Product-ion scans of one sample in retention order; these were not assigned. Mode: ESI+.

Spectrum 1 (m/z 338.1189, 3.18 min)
m/z,norm. int.
86.1005,41
105.0364,24
142.1277,22
168.1790,34
197.0181,18
215.0279,28
309.1793,20
336.1920,17
338.1189,100

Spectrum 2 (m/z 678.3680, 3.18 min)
m/z,norm. int.
120.0843,8
217.1255,20
262.1283,4
330.1917,7
337.1162,63
338.1197,8
365.0949,5
365.1483,100
366.1517,18

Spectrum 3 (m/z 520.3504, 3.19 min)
m/z,norm. int.
89.0635,70
131.0742,5
133.0903,100
134.0933,8
177.1180,34
221.1470,5
503.3232,15
504.3269,4
517.2439,6

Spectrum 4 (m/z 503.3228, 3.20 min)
m/z,norm. int.
86.1007,8
87.0473,5
89.0634,79
123.0481,5
133.0911,100
134.0949,4
149.0679,4
151.0441,4
173.1318,6
177.0240,5
177.1187,26
181.0530,8
183.1185,9
201.1366,4
221.1470,6
229.1614,36
230.1653,6
265.1526,13
267.1644,6
303.0994,4
501.1961,4

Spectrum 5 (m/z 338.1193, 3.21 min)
m/z,norm. int.
72.0828,10
105.0397,17
126.0480,10
136.0647,21
168.1811,51
215.0291,15
285.0704,16
338.1198,100

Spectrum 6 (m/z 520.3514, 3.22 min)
m/z,norm. int.
89.0630,57
103.0425,20
129.1064,15
130.0674,13
131.0762,12
133.0904,100
177.1178,49
181.0576,11
205.0920,12
219.1093,11
245.0924,12
251.1307,12
258.1552,14
261.1189,14
265.1501,15
279.1690,13
293.1444,13
294.1036,13
307.1615,15
337.1149,39
503.3248,31
517.2438,19

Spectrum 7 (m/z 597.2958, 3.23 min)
m/z,norm. int.
121.0703,8
147.1226,7
157.0918,8
189.1336,8
193.1290,19
207.1456,11
211.1404,25
217.1291,53
218.1322,7
235.1393,66
236.1454,10
249.1204,32
251.1342,9
253.1525,49
254.1552,7
271.1625,11
281.1449,12
283.1615,29
284.1637,8
289.1759,11
337.1168,100
338.1187,18

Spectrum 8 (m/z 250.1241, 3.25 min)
m/z,norm. int.
115.0581,30
116.0653,20
128.0669,41
129.0743,79
131.0900,37
141.0748,54
142.0816,34
144.0622,60
145.0694,32
146.0773,21
157.0705,52
158.0767,23
159.0863,100
161.0651,19
170.0792,49
171.0860,28
173.0650,25
175.0812,21
187.0812,39
189.0617,22
203.0769,53
204.0848,52

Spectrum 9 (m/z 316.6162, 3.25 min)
m/z,norm. int.
98.9793,5
105.0373,35
149.0651,100
150.0683,10
167.0760,4
187.0814,4
249.1204,5

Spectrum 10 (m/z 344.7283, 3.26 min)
m/z,norm. int.
97.0334,4
105.0377,30
140.0524,15
153.0599,7
155.0747,4
163.0813,27
164.0840,4
171.0707,6
181.0558,100
182.0599,12
201.1303,6

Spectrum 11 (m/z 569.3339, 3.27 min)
m/z,norm. int.
249.1204,13
250.1235,2
293.1527,1
569.3342,100

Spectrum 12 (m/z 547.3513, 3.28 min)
m/z,norm. int.
86.1006,5
89.0633,72
131.0760,5
133.0907,100
134.0947,8
151.0441,5
159.0959,5
167.0775,5
177.1171,30
181.0553,12
217.1601,6
233.0863,17
249.1190,16
307.1650,8
319.1191,6
337.1155,85
338.1189,23
545.2164,24

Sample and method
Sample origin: Homo sapiens
Acquired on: maXis
Preparation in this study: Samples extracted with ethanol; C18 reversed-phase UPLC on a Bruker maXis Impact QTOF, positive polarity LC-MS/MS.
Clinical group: healthy late preterm infant
Method: C18 RP-UPLC maXis Impact positive mode
Material: oral cavity swab
